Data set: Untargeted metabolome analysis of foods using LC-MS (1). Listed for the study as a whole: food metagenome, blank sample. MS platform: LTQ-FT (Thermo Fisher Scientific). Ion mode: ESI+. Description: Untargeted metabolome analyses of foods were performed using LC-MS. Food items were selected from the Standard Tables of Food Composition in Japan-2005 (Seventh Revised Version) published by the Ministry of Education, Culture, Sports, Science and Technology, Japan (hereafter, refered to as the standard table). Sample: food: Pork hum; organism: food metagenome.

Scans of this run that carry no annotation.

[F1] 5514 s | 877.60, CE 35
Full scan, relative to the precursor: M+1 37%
|m/z|intensidade|
|:-:|:-:|
|714.288|5703|
|411.721|10000|
|326.685|9170|

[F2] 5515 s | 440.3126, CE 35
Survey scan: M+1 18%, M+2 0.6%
|m/z|intensidade|
|:-:|:-:|
|423.220|7202|
|422.248|10000|
|398.156|2512|
|397.177|2869|
|379.176|216|

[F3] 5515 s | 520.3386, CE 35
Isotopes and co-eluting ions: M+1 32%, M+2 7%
|m/z|intensidade|
|:-:|:-:|
|503.559|10000|
|502.429|4148|
|493.710|255|
|485.334|290|
|472.336|141|
|462.037|107|
|425.291|227|
|339.759|567|
|184.917|117|
|184.048|1477|

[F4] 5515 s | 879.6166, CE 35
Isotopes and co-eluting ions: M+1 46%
|m/z|intensidade|
|:-:|:-:|
|849.726|4514|
|441.557|10000|

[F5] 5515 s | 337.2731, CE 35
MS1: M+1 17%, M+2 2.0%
|m/z|intensidade|
|:-:|:-:|
|320.282|10000|
|302.241|409|
|296.365|172|
|271.808|272|
|261.772|6914|
|245.188|515|
|243.114|1322|
|197.080|215|
|193.002|1191|
|181.922|1001|
|178.189|479|
|176.133|615|
|168.900|356|
|163.201|681|

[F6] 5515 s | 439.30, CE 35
|m/z|intensidade|
|:-:|:-:|
|421.321|10000|
|420.351|3447|
|392.651|210|
|355.070|204|
|267.274|504|
|251.173|152|

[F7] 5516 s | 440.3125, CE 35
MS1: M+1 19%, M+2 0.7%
|m/z|intensidade|
|:-:|:-:|
|423.202|2156|
|422.181|10000|
|398.180|858|
|397.189|2844|
|379.157|208|

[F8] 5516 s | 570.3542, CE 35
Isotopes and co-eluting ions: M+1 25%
|m/z|intensidade|
|:-:|:-:|
|552.455|10000|
|521.499|102|
|504.701|322|
|184.105|1294|

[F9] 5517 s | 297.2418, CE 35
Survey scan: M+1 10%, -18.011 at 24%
|m/z|intensidade|
|:-:|:-:|
|279.167|10000|
|261.217|593|
|251.292|191|
|243.065|175|
|239.129|245|
|237.137|233|
|196.941|354|
|126.993|130|
|109.034|122|

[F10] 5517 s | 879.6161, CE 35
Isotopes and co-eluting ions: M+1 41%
|m/z|intensidade|
|:-:|:-:|
|864.445|5078|
|863.788|10000|
|750.427|1879|
|719.586|3975|
|658.301|3953|
|656.084|2898|
|441.519|9829|
|409.388|3152|

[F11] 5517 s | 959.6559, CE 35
|m/z|intensidade|
|:-:|:-:|
|941.992|4780|
|898.608|2593|
|891.897|1776|
|888.811|5850|
|883.566|10000|
|880.465|6562|
|837.991|5010|
|797.083|4646|
|597.648|1776|
|356.125|1774|
|264.319|3010|

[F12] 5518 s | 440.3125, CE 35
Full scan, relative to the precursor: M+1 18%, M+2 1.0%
|m/z|intensidade|
|:-:|:-:|
|423.204|9790|
|422.195|10000|
|398.296|2537|
|397.152|3259|
|380.257|308|
|327.200|101|
|285.713|333|

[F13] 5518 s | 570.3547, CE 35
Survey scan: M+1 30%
|m/z|intensidade|
|:-:|:-:|
|553.035|197|
|552.399|10000|
|521.872|118|
|184.013|1603|

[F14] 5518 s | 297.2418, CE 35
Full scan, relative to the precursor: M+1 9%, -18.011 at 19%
|m/z|intensidade|
|:-:|:-:|
|279.159|10000|
|261.266|377|
|239.153|605|
|237.173|244|
|209.156|185|
|197.170|185|

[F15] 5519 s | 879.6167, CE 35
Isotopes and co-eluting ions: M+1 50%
|m/z|intensidade|
|:-:|:-:|
|845.732|3193|
|816.217|1652|
|814.521|4167|
|765.143|2917|
|639.487|5161|
|623.610|1864|
|533.474|1677|
|525.734|5000|
|504.219|5312|
|442.248|2581|
|441.309|10000|
|440.373|1841|
|384.254|3792|
|291.148|5225|

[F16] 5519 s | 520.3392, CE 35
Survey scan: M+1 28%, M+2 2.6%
|m/z|intensidade|
|:-:|:-:|
|503.470|10000|
|502.488|5073|
|391.138|178|
|381.455|181|
|351.002|130|
|191.102|213|
|185.072|537|
|183.901|2708|

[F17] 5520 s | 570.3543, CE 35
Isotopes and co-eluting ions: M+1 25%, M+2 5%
|m/z|intensidade|
|:-:|:-:|
|552.406|10000|
|517.352|300|
|481.469|119|
|434.041|199|
|184.051|963|

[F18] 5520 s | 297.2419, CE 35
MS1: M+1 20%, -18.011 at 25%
|m/z|intensidade|
|:-:|:-:|
|279.840|108|
|279.144|10000|
|261.233|347|
|243.264|163|
|239.254|353|
|233.216|114|
|221.124|122|
|196.980|217|

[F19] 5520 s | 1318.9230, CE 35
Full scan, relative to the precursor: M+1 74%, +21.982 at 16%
|m/z|intensidade|
|:-:|:-:|
|1223.004|3269|
|1190.987|2632|
|1015.006|3916|
|963.670|2106|
|664.256|9014|
|659.505|10000|
|572.079|3511|

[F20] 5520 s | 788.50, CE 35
|m/z|intensidade|
|:-:|:-:|
|770.463|10000|
|752.487|1890|
|730.419|1545|
|672.482|992|
|670.249|3110|
|664.405|817|
|657.415|1201|
|629.055|1335|
|611.645|1234|
|610.679|1552|
|559.576|837|
|508.326|2230|
|477.454|812|
|371.395|1307|

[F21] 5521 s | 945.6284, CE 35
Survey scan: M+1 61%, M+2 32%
|m/z|intensidade|
|:-:|:-:|
|800.018|5459|
|663.524|10000|
|488.255|2712|
|464.675|3967|
|432.135|4521|

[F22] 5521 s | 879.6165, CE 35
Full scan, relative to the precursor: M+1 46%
|m/z|intensidade|
|:-:|:-:|
|861.466|133|
|844.848|378|
|843.334|891|
|834.034|1006|
|820.998|215|
|722.753|226|
|668.119|582|
|643.150|406|
|455.465|312|
|440.300|10000|
|422.218|1199|
|410.921|134|
|397.255|607|
|373.136|343|

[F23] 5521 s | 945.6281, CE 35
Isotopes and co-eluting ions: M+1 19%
|m/z|intensidade|
|:-:|:-:|
|886.489|7119|
|865.444|10000|
|811.241|2793|

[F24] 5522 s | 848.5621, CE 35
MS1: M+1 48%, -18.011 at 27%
|m/z|intensidade|
|:-:|:-:|
|831.706|10000|
|830.666|5239|
|813.284|2072|
|812.513|1649|
|748.870|595|
|731.536|1230|
|709.641|930|
|691.560|3188|
|690.581|3718|
|673.455|428|
|620.842|657|
|570.535|649|
|404.085|740|
|253.117|580|

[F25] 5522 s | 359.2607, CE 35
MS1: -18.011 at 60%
|m/z|intensidade|
|:-:|:-:|
|342.231|153|
|341.341|10000|
|315.273|293|
|275.098|214|
|265.169|531|
|251.229|3218|
|247.247|486|
|245.860|109|
|238.150|313|
|225.249|235|
|211.091|201|
|187.009|116|
|173.021|133|

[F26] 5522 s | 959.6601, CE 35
|m/z|intensidade|
|:-:|:-:|
|941.060|934|
|837.723|2133|
|830.134|10000|
|699.254|750|

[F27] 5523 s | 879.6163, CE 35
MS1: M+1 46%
|m/z|intensidade|
|:-:|:-:|
|861.523|585|
|843.803|276|
|817.951|1666|
|749.727|1236|
|676.710|1764|
|600.278|305|
|535.339|668|
|447.659|1165|
|440.333|10000|
|422.250|1277|
|397.405|1591|

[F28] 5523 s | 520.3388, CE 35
|m/z|intensidade|
|:-:|:-:|
|502.453|10000|
|184.071|1121|

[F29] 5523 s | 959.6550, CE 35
|m/z|intensidade|
|:-:|:-:|
|941.747|5488|
|899.901|3833|
|897.924|10000|
|699.437|4771|
|593.484|2529|

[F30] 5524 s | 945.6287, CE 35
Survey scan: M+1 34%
|m/z|intensidade|
|:-:|:-:|
|907.635|10000|
|902.428|2996|
|847.806|3335|
|823.567|2859|
|599.572|967|
|506.426|8516|
|343.244|3577|

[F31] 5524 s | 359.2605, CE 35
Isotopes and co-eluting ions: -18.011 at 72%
|m/z|intensidade|
|:-:|:-:|
|341.273|10000|
|340.262|110|
|291.174|104|
|269.151|149|
|265.284|1520|
|252.869|152|
|251.251|2539|
|247.227|503|
|188.853|103|
|187.105|202|
|164.848|120|
|150.971|202|
|135.003|275|
|132.873|151|

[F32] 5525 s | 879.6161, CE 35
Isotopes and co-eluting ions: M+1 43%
|m/z|intensidade|
|:-:|:-:|
|860.843|279|
|843.522|106|
|818.273|544|
|801.001|323|
|673.257|112|
|645.520|149|
|623.576|250|
|605.439|136|
|583.979|527|
|567.858|184|
|441.391|207|
|440.260|10000|
|422.354|1666|
|397.313|600|

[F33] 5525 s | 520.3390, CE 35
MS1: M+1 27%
|m/z|intensidade|
|:-:|:-:|
|504.288|111|
|502.504|10000|
|184.076|2336|

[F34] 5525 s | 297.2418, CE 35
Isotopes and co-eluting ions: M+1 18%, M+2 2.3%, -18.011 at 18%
|m/z|intensidade|
|:-:|:-:|
|281.262|253|
|280.227|10000|
|279.107|379|
|262.266|371|
|240.043|175|
|239.260|164|

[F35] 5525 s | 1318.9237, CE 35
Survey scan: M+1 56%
|m/z|intensidade|
|:-:|:-:|
|1199.266|10000|
|1086.075|3997|
|873.575|1912|

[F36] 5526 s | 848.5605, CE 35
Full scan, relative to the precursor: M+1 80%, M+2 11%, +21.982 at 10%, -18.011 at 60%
|m/z|intensidade|
|:-:|:-:|
|831.917|9854|
|830.555|10000|
|813.535|4434|
|812.607|2310|
|811.676|2749|
|794.419|2250|
|790.683|1309|
|764.483|4194|
|731.849|3945|
|730.505|1844|
|726.928|4646|
|690.696|5903|
|673.586|1481|
|552.120|1284|

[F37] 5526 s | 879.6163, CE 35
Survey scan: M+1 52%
|m/z|intensidade|
|:-:|:-:|
|862.651|2512|
|843.536|630|
|818.773|793|
|817.992|1312|
|782.664|210|
|779.822|520|
|702.247|173|
|441.193|4250|
|440.080|10000|
|423.212|223|
|422.346|1282|
|398.159|256|
|397.248|1293|

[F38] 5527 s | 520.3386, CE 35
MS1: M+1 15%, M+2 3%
|m/z|intensidade|
|:-:|:-:|
|503.176|126|
|502.430|10000|
|471.383|128|
|460.452|273|
|390.410|237|
|282.154|122|
|184.057|2747|

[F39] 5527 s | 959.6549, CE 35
|m/z|intensidade|
|:-:|:-:|
|941.516|7681|
|931.856|8691|
|923.440|6367|
|898.429|10000|
|861.311|1421|
|837.639|1059|
|836.623|4634|
|797.460|6675|
|779.810|1123|
|663.240|2369|
|559.458|1261|
|519.464|3059|
|318.861|1617|
|265.119|5063|

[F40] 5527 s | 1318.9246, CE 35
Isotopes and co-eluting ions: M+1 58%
|m/z|intensidade|
|:-:|:-:|
|1138.725|10000|
|601.475|7095|
|542.689|756|

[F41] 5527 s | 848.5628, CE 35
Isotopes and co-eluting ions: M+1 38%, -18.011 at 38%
|m/z|intensidade|
|:-:|:-:|
|832.411|894|
|831.507|10000|
|830.303|1421|
|813.078|5688|
|812.143|2067|
|731.545|1221|
|730.536|3215|
|691.455|5664|
|690.442|5034|
|636.467|1322|
|553.276|1588|
|489.383|1318|
|471.423|2534|
|464.995|1410|

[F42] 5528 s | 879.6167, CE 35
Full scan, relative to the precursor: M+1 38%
|m/z|intensidade|
|:-:|:-:|
|862.273|7271|
|834.825|4272|
|820.591|3672|
|810.445|9849|
|797.601|1260|
|689.102|3604|
|624.666|1686|
|488.708|2688|
|477.350|5605|
|469.849|3540|
|441.318|10000|
|422.245|7695|
|397.997|1610|
|397.316|1272|

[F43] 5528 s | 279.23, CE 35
|m/z|intensidade|
|:-:|:-:|
|261.263|10000|
|243.208|3672|
|233.193|1102|
|221.168|1514|
|204.870|670|
|203.138|480|
|181.139|591|
|173.137|389|
|165.045|2502|
|163.091|1832|
|154.939|518|
|147.128|685|
|109.004|501|
|95.008|556|

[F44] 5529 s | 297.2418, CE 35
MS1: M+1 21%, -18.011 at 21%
|m/z|intensidade|
|:-:|:-:|
|281.200|285|
|280.159|10000|
|263.255|133|
|262.081|558|
|256.867|103|
|244.278|226|
|242.973|123|
|198.071|150|
|181.181|109|

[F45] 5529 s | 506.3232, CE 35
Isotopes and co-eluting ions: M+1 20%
|m/z|intensidade|
|:-:|:-:|
|490.041|225|
|489.267|10000|
|488.254|1685|
|475.577|115|
|465.752|270|
|460.866|118|
|445.965|490|
|433.158|207|
|365.409|1196|
|335.663|440|
|285.307|107|
|265.158|144|
|238.917|214|

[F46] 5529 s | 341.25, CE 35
|m/z|intensidade|
|:-:|:-:|
|323.239|10000|
|313.288|149|
|305.166|1257|
|295.299|790|
|287.215|133|
|247.265|675|
|240.967|107|
|211.094|544|
|173.147|500|
|169.048|294|
|160.962|264|
|156.922|112|
|135.110|354|
|120.933|379|

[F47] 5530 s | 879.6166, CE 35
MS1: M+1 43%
|m/z|intensidade|
|:-:|:-:|
|863.751|1738|
|862.802|3235|
|723.275|675|
|658.416|408|
|619.638|1131|
|577.880|1742|
|501.922|572|
|442.152|2263|
|441.079|9146|
|440.207|10000|
|398.426|352|
|397.274|190|
|359.864|891|
|264.970|1116|

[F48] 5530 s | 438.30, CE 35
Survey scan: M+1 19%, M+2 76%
|m/z|intensidade|
|:-:|:-:|
|420.332|10000|
|395.270|574|
|375.417|110|
|284.354|3767|
|270.189|116|

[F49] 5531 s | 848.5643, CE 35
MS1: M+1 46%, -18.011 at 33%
|m/z|intensidade|
|:-:|:-:|
|831.746|3430|
|830.458|8745|
|811.924|5156|
|805.330|2866|
|730.354|1323|
|712.626|1722|
|708.482|4126|
|707.344|4438|
|690.375|10000|
|565.958|1006|
|552.491|2729|
|537.701|902|
|419.141|1188|

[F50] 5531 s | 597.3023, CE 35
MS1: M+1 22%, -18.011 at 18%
|m/z|intensidade|
|:-:|:-:|
|579.126|4080|
|561.141|3435|
|524.181|4082|
|464.214|1085|
|421.652|1216|
|395.902|924|
|372.301|1252|
|368.800|1465|
|353.091|558|
|337.349|10000|
|334.969|1914|
|317.119|591|
|210.795|671|

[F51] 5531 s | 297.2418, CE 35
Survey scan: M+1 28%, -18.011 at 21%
|m/z|intensidade|
|:-:|:-:|
|281.319|563|
|280.287|10000|
|279.240|571|
|262.180|355|
|178.952|139|
|170.207|135|

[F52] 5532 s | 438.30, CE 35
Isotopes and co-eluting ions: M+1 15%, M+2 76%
|m/z|intensidade|
|:-:|:-:|
|420.312|10000|
|395.123|282|
|364.399|184|
|266.251|554|

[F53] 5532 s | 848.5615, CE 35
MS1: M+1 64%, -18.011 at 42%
|m/z|intensidade|
|:-:|:-:|
|833.036|2000|
|831.505|1097|
|830.674|10000|
|829.597|920|
|812.535|5522|
|794.546|1093|
|787.321|1201|
|730.484|3242|
|719.937|923|
|690.451|5386|
|683.320|860|
|672.561|892|
|496.311|920|
|357.111|1188|

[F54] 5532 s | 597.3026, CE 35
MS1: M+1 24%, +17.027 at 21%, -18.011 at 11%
|m/z|intensidade|
|:-:|:-:|
|579.826|2065|
|579.225|3467|
|561.545|516|
|560.786|1720|
|536.551|538|
|535.623|488|
|505.760|557|
|500.096|516|
|495.403|557|
|424.848|581|
|388.831|348|
|340.227|978|
|337.300|10000|
|335.110|1379|

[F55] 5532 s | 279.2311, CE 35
|m/z|intensidade|
|:-:|:-:|
|261.226|10000|
|251.242|473|
|243.225|2734|
|233.161|781|
|221.282|695|
|209.166|429|
|204.783|774|
|187.041|304|
|173.157|443|
|167.118|643|
|164.994|1000|
|163.078|1263|
|152.951|299|
|137.046|317|

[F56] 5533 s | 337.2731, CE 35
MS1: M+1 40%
|m/z|intensidade|
|:-:|:-:|
|319.234|3552|
|279.337|1848|
|277.188|569|
|263.198|6401|
|261.275|10000|
|249.210|806|
|245.240|1929|
|243.126|2769|
|195.212|487|
|193.120|874|
|187.202|696|
|179.193|526|
|163.009|619|
|161.010|439|

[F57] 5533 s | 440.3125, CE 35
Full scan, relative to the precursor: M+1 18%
|m/z|intensidade|
|:-:|:-:|
|422.198|10000|
|397.162|3254|
|379.174|400|

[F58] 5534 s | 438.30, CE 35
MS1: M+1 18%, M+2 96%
|m/z|intensidade|
|:-:|:-:|
|420.292|10000|
|325.164|112|
|266.284|445|

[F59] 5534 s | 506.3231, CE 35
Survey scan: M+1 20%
|m/z|intensidade|
|:-:|:-:|
|488.291|10000|
|470.049|315|
|462.805|370|
|394.112|235|
|365.412|7290|
|352.177|113|
|334.299|101|
|320.917|326|
|291.259|591|
|221.145|305|
|215.893|148|
|133.043|261|

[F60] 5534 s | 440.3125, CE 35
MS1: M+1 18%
|m/z|intensidade|
|:-:|:-:|
|424.259|10000|
|423.324|5576|
|422.058|609|
|399.197|2896|
|398.231|2820|
|397.289|216|
|395.766|175|
|393.247|128|
|380.102|308|
|350.909|154|
|323.318|162|
|301.195|294|
|255.185|129|
|135.079|195|

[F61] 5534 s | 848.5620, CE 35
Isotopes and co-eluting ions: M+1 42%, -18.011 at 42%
|m/z|intensidade|
|:-:|:-:|
|831.478|1705|
|830.295|10000|
|812.452|4763|
|794.286|398|
|742.419|708|
|730.559|4133|
|727.133|368|
|708.764|1984|
|690.560|2161|
|596.505|255|
|591.068|1417|
|321.204|3840|

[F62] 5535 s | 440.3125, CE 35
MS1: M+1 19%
|m/z|intensidade|
|:-:|:-:|
|422.209|10000|
|397.265|2986|
|379.207|496|

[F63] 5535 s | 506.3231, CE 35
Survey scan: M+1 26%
|m/z|intensidade|
|:-:|:-:|
|490.408|198|
|489.473|212|
|488.213|10000|
|471.192|127|
|465.452|149|
|438.831|153|
|432.356|163|
|390.132|154|
|371.910|349|
|365.939|153|
|365.286|7754|
|291.302|247|
|283.240|114|
|155.055|189|

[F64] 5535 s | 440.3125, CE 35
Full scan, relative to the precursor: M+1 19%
|m/z|intensidade|
|:-:|:-:|
|424.324|10000|
|423.329|8032|
|422.238|163|
|399.264|3420|
|398.346|2151|
|397.705|815|
|372.345|293|
|344.704|213|
|263.816|291|
|243.197|185|

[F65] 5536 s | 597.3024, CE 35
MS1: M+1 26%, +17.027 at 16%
|m/z|intensidade|
|:-:|:-:|
|579.268|10000|
|556.393|5464|
|542.891|1959|
|337.408|9282|
|258.923|660|

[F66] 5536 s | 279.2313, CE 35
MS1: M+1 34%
|m/z|intensidade|
|:-:|:-:|
|261.181|10000|
|251.029|473|
|243.229|3018|
|233.289|539|
|221.189|876|
|204.854|490|
|195.180|464|
|181.026|394|
|173.054|597|
|165.121|1804|
|163.113|831|
|151.146|360|
|147.155|561|
|137.040|494|

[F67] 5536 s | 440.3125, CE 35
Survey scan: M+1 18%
|m/z|intensidade|
|:-:|:-:|
|422.188|10000|
|397.095|2998|
|379.264|234|

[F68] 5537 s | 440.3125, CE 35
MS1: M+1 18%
|m/z|intensidade|
|:-:|:-:|
|425.213|325|
|424.353|10000|
|423.418|7290|
|422.277|315|
|411.350|121|
|407.050|321|
|399.148|4021|
|398.188|1927|
|396.815|274|
|389.327|216|
|381.391|331|
|379.245|240|
|374.291|208|
|341.388|187|

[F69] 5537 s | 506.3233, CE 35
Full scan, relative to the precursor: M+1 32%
|m/z|intensidade|
|:-:|:-:|
|496.873|252|
|491.601|312|
|489.102|129|
|488.293|10000|
|445.234|933|
|365.289|5522|
|361.432|194|
|279.335|151|
|245.126|140|

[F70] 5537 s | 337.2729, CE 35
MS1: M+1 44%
|m/z|intensidade|
|:-:|:-:|
|319.382|2422|
|286.053|1235|
|263.243|9468|
|261.258|10000|
|254.925|1775|
|243.270|3733|
|162.819|1884|
|122.979|291|

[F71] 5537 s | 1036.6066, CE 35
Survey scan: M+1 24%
|m/z|intensidade|
|:-:|:-:|
|1017.422|9004|
|895.692|6235|
|707.147|10000|
|398.468|1335|

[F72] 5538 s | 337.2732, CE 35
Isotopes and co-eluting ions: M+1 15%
|m/z|intensidade|
|:-:|:-:|
|279.336|510|
|263.130|10000|
|261.193|7168|
|248.139|329|
|245.193|1752|
|243.110|2059|
|215.151|494|
|189.038|549|
|179.073|619|
|163.024|1660|
|157.053|500|
|149.094|819|
|136.996|613|
|123.054|690|

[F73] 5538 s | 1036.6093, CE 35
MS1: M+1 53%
|m/z|intensidade|
|:-:|:-:|
|331.111|10000|

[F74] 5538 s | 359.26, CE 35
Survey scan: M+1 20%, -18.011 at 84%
|m/z|intensidade|
|:-:|:-:|
|341.316|10000|
|330.889|197|
|323.323|216|
|315.255|383|
|306.006|103|
|290.818|107|
|265.210|1366|
|251.301|1960|
|247.149|1215|
|217.112|133|

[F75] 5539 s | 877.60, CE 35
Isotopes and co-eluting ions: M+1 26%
|m/z|intensidade|
|:-:|:-:|
|765.573|3264|
|739.477|3967|
|685.600|2183|
|651.967|1500|
|529.707|10000|
|440.410|9395|
|438.041|3699|
|419.385|4927|
|379.369|7061|

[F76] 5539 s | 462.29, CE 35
|m/z|intensidade|
|:-:|:-:|
|444.453|4648|
|419.422|9536|
|412.234|1025|
|401.325|10000|
|360.329|886|
|350.371|327|
|339.158|608|
|281.177|133|
|207.141|782|
|137.139|178|

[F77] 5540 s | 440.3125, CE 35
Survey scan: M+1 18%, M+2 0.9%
|m/z|intensidade|
|:-:|:-:|
|423.195|8940|
|422.214|10000|
|398.245|3513|
|397.182|3042|
|380.064|201|
|379.147|249|

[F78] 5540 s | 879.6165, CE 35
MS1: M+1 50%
|m/z|intensidade|
|:-:|:-:|
|863.642|2357|
|822.320|10000|
|380.401|7559|

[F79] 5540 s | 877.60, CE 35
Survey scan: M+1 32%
|m/z|intensidade|
|:-:|:-:|
|859.527|10000|
|841.465|6831|
|833.916|2167|
|816.422|2993|
|770.797|1959|
|649.277|2822|
|625.750|2448|
|293.266|4346|

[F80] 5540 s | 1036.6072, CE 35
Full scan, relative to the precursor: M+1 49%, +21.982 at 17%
|m/z|intensidade|
|:-:|:-:|
|1018.887|4939|
|1017.567|3835|
|818.525|4353|
|692.415|2666|
|335.373|10000|

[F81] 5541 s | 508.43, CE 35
|m/z|intensidade|
|:-:|:-:|
|491.438|3306|
|490.572|10000|
|489.916|2561|
|480.506|2408|
|463.106|2783|
|411.406|1550|
|367.262|6377|
|347.203|2664|
|275.101|3389|
|249.269|2957|
|243.075|1965|
|194.976|1582|
|163.138|1633|
|161.069|2448|

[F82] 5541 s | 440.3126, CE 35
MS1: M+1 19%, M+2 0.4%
|m/z|intensidade|
|:-:|:-:|
|423.245|10000|
|422.324|3499|
|398.284|2874|
|397.130|1827|
|380.319|236|
|379.311|290|

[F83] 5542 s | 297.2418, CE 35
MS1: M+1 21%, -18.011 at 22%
|m/z|intensidade|
|:-:|:-:|
|279.216|10000|
|261.272|381|
|243.261|154|
|239.107|113|

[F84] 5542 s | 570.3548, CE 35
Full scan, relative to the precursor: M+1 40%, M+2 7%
|m/z|intensidade|
|:-:|:-:|
|552.419|10000|
|521.589|370|
|508.808|287|
|366.682|506|
|183.966|1171|

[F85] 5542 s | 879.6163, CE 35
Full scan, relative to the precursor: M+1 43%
|m/z|intensidade|
|:-:|:-:|
|823.304|1643|
|820.318|5996|
|793.759|2091|
|738.826|1569|
|562.280|1512|
|544.646|3328|
|441.380|10000|
|440.271|6792|
|371.890|2710|

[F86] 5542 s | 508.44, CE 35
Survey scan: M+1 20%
|m/z|intensidade|
|:-:|:-:|
|492.281|1327|
|490.431|10000|
|488.687|918|
|477.161|1431|
|447.663|856|
|441.018|1979|
|366.896|526|
|351.794|1530|
|329.377|712|
|298.689|2603|
|297.323|1131|
|239.212|623|
|163.209|1001|
|151.011|692|

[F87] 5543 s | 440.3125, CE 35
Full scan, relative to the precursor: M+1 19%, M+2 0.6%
|m/z|intensidade|
|:-:|:-:|
|423.168|10000|
|422.186|3635|
|398.294|2952|
|397.150|1173|

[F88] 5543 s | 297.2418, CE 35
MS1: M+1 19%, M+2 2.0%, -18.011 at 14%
|m/z|intensidade|
|:-:|:-:|
|279.241|10000|
|261.198|519|
|243.282|157|
|239.201|192|

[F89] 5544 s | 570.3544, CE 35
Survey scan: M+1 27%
|m/z|intensidade|
|:-:|:-:|
|553.317|122|
|552.529|10000|
|551.877|949|
|521.554|102|
|520.316|114|
|509.243|101|
|184.048|1071|

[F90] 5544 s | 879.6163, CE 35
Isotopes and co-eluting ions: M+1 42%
|m/z|intensidade|
|:-:|:-:|
|863.363|10000|
|858.163|1755|
|830.127|897|
|821.668|2422|
|794.546|3840|
|749.550|1487|
|737.661|1323|
|665.938|4424|
|594.409|786|
|566.535|1102|
|441.350|862|

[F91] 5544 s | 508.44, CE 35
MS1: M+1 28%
|m/z|intensidade|
|:-:|:-:|
|491.223|4775|
|490.337|10000|
|486.997|3582|
|465.221|768|
|437.764|4604|
|367.286|6934|
|334.389|1174|
|308.240|648|
|282.944|975|
|255.251|3115|
|253.079|2695|
|231.273|5122|
|217.141|742|
|183.950|3735|
